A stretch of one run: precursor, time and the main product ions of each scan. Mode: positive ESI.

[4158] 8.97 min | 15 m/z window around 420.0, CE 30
57.071,"57"
71.086,"77"
80.948,"29"
85.102,"47"
89.060,"26"
90.977,"23"
93.037,"28"
107.053,"22"
109.101,"20"
119.086,"100"
149.023,"84"
237.079,"29"
239.149,"18"
413.266,"21"

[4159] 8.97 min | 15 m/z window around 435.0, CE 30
64.978,"32"
69.071,"33"
80.948,"85"
81.070,"35"
82.945,"30"
89.060,"84"
90.977,"100"
93.037,"31"
95.086,"36"
133.086,"41"
185.030,"41"
237.079,"51"
239.148,"81"
429.320,"41"

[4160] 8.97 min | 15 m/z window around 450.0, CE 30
57.071,"20"
59.061,"26"
64.978,"16"
80.948,"22"
89.060,"25"
90.977,"16"
93.037,"16"
149.023,"32"
239.148,"20"
428.133,"100"
429.136,"24"
443.336,"20"
445.160,"73"
446.164,"21"

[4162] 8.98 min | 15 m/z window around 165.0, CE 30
89.070,"20"
90.947,"21"
104.964,"25"
109.065,"25"
116.966,"19"
122.974,"25"
123.081,"22"
132.959,"52"
134.073,"19"
157.018,"43"
158.017,"37"
158.154,"19"
163.039,"25"
163.112,"100"

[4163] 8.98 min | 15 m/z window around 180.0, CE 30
51.941,"16"
95.086,"11"
102.948,"13"
116.966,"41"
119.951,"18"
123.080,"14"
130.982,"30"
132.959,"25"
144.997,"21"
159.013,"100"
160.013,"15"
161.009,"14"
163.977,"19"
177.956,"16"

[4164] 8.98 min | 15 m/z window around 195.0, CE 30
57.071,"23"
69.071,"35"
74.097,"42"
81.070,"19"
89.060,"19"
95.086,"24"
111.117,"18"
123.080,"16"
132.102,"18"
139.111,"29"
156.998,"49"
172.993,"23"
187.009,"100"
195.174,"19"

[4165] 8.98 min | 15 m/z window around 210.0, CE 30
57.071,"6"
80.948,"11"
141.001,"7"
149.023,"10"
160.917,"26"
171.014,"26"
174.932,"10"
175.904,"11"
177.956,"7"
186.969,"35"
187.008,"12"
188.948,"14"
201.024,"39"
202.964,"100"

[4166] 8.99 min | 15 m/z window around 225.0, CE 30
57.071,"19"
81.070,"15"
90.977,"100"
93.070,"19"
95.049,"23"
95.086,"17"
141.000,"16"
171.014,"16"
185.029,"48"
187.009,"15"
201.024,"30"
215.040,"72"
217.019,"14"
224.127,"16"

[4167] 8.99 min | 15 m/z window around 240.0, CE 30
57.071,"27"
69.071,"12"
81.070,"11"
91.058,"14"
95.086,"16"
201.024,"20"
223.063,"25"
226.893,"14"
231.035,"23"
235.168,"11"
237.079,"100"
237.146,"11"
238.079,"23"
239.073,"10"

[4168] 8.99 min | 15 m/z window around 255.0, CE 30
51.941,"32"
57.071,"73"
69.071,"43"
71.086,"31"
81.070,"42"
93.037,"31"
95.086,"49"
98.985,"31"
109.102,"33"
209.117,"33"
215.040,"57"
218.868,"46"
245.051,"54"
249.184,"100"

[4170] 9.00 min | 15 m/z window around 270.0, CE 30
51.941,"49"
57.071,"78"
69.071,"35"
71.086,"45"
81.070,"40"
83.086,"28"
88.076,"42"
95.086,"55"
97.101,"23"
109.101,"33"
218.868,"100"
219.873,"33"
220.884,"59"
236.879,"36"

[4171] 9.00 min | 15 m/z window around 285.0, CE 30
51.941,"38"
57.071,"43"
69.071,"38"
81.070,"36"
95.086,"43"
102.948,"46"
149.023,"30"
208.883,"35"
218.868,"78"
220.884,"93"
236.878,"28"
281.295,"32"
282.278,"100"
284.293,"54"

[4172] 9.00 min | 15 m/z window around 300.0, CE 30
51.941,"31"
57.071,"59"
69.070,"35"
80.948,"30"
81.070,"38"
83.086,"28"
90.977,"50"
93.037,"35"
95.086,"40"
109.102,"26"
218.868,"100"
219.870,"33"
220.884,"46"
236.878,"32"

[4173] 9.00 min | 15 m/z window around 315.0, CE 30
57.071,"39"
69.070,"17"
71.086,"24"
75.027,"25"
77.042,"69"
79.022,"23"
91.058,"84"
93.037,"100"
95.086,"16"
105.073,"26"
209.117,"21"
237.112,"20"
309.202,"17"
313.273,"56"

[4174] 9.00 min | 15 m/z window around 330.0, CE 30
57.071,"6"
75.027,"38"
77.042,"6"
80.948,"4"
81.070,"4"
83.086,"4"
91.058,"4"
93.037,"100"
95.034,"5"
95.086,"6"
325.292,"40"
326.295,"13"
327.078,"5"
330.336,"5"

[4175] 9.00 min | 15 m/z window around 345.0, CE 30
59.032,"22"
61.011,"20"
73.047,"19"
75.027,"37"
77.042,"54"
79.021,"13"
91.058,"59"
93.037,"69"
97.101,"10"
105.073,"22"
119.089,"9"
329.323,"100"
330.326,"24"
343.339,"10"

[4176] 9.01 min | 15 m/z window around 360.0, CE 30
57.071,"29"
71.086,"19"
75.027,"21"
81.070,"21"
90.977,"18"
93.037,"100"
95.086,"26"
107.052,"29"
109.101,"16"
323.276,"26"
341.305,"21"
353.265,"90"
354.268,"29"
358.367,"16"

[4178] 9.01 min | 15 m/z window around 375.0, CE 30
57.071,"30"
69.071,"27"
72.082,"30"
75.027,"33"
77.042,"36"
80.948,"44"
91.058,"65"
93.037,"100"
95.086,"29"
329.323,"44"
343.338,"38"
357.355,"59"
358.355,"24"
372.231,"31"

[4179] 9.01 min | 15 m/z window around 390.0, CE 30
57.071,"22"
69.070,"22"
71.086,"26"
80.948,"27"
83.086,"14"
89.060,"15"
93.037,"14"
95.086,"18"
107.053,"15"
149.023,"100"
167.034,"15"
195.122,"14"
197.201,"31"
377.352,"17"

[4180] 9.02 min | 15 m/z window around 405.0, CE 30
57.071,"35"
69.071,"33"
71.086,"27"
80.948,"80"
83.086,"30"
89.060,"28"
93.037,"50"
107.052,"86"
109.101,"23"
123.117,"22"
147.066,"26"
399.297,"37"
399.350,"100"
400.350,"46"

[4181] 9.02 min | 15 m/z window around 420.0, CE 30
57.071,"50"
69.071,"16"
71.086,"73"
80.948,"38"
85.102,"48"
89.060,"22"
90.977,"28"
93.037,"22"
107.053,"17"
119.086,"100"
149.023,"67"
185.030,"16"
237.079,"33"
413.267,"22"

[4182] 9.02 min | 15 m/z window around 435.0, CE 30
57.071,"42"
59.061,"26"
64.978,"40"
69.071,"37"
71.086,"30"
80.948,"94"
89.060,"100"
90.977,"67"
95.086,"39"
109.101,"41"
133.086,"43"
237.079,"59"
239.148,"89"
429.320,"52"

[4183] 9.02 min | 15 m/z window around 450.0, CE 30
57.071,"22"
59.061,"17"
64.978,"15"
80.948,"31"
89.060,"32"
90.977,"15"
109.101,"17"
149.023,"27"
239.149,"20"
428.134,"100"
429.137,"24"
443.336,"32"
445.159,"76"
446.162,"23"

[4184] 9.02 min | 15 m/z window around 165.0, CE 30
51.940,"23"
72.045,"20"
89.071,"24"
90.948,"22"
104.964,"26"
109.065,"30"
119.951,"20"
122.974,"23"
123.080,"23"
132.959,"56"
157.018,"40"
158.017,"37"
163.039,"26"
163.111,"100"

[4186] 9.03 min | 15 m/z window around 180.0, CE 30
51.941,"15"
102.948,"11"
116.966,"35"
119.951,"16"
123.080,"14"
130.982,"31"
132.959,"23"
144.997,"17"
156.997,"11"
159.013,"100"
160.013,"12"
161.009,"13"
163.977,"17"
177.956,"14"

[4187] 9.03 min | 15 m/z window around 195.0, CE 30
57.071,"22"
69.070,"35"
74.097,"40"
81.070,"20"
89.060,"19"
95.086,"24"
109.101,"19"
111.117,"19"
121.101,"18"
139.112,"30"
156.998,"51"
172.993,"22"
187.009,"100"
195.174,"23"

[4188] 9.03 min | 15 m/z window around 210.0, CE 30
57.071,"6"
80.948,"8"
141.000,"8"
149.023,"7"
160.917,"26"
171.014,"27"
174.932,"10"
175.904,"9"
186.969,"34"
187.008,"11"
188.948,"13"
201.024,"41"
202.964,"100"
209.116,"6"

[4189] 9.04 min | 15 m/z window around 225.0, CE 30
57.071,"22"
69.071,"14"
81.070,"17"
90.977,"100"
93.070,"19"
95.049,"22"
95.086,"19"
141.000,"16"
171.014,"22"
185.029,"52"
187.009,"18"
201.024,"34"
215.040,"74"
224.128,"20"

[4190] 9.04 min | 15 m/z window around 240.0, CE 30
57.071,"24"
81.070,"13"
83.086,"11"
91.058,"19"
95.086,"15"
171.013,"10"
201.024,"21"
223.063,"27"
226.893,"15"
231.035,"19"
235.169,"11"
237.079,"100"
237.147,"12"
238.079,"21"

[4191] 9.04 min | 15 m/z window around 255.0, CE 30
51.941,"34"
57.071,"74"
69.070,"34"
80.948,"29"
81.070,"45"
83.086,"31"
95.086,"50"
98.984,"34"
109.102,"37"
215.040,"36"
218.868,"40"
245.050,"38"
249.184,"100"
251.127,"36"

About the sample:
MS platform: Thermo Q Exactive Orbitrap
Study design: Affinity purification of His-tagged E. coli essential enzymes and transcription factors overexpressed in E. coli, followed by LC-MS of co-purified endogenous small molecule ligands. Each bait protein was pulled down from cells grown in terrific broth, with standard mixes run for compound identification.
This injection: material: small molecule standard mixes; method: positive ion mode, C18 reversed phase; run type: standard; pulldowngroup: standards; chromatography: Reversed phase; Thermo Hypersil GOLD aQ C18 (100 x 2.1mm,1.9um)
Project: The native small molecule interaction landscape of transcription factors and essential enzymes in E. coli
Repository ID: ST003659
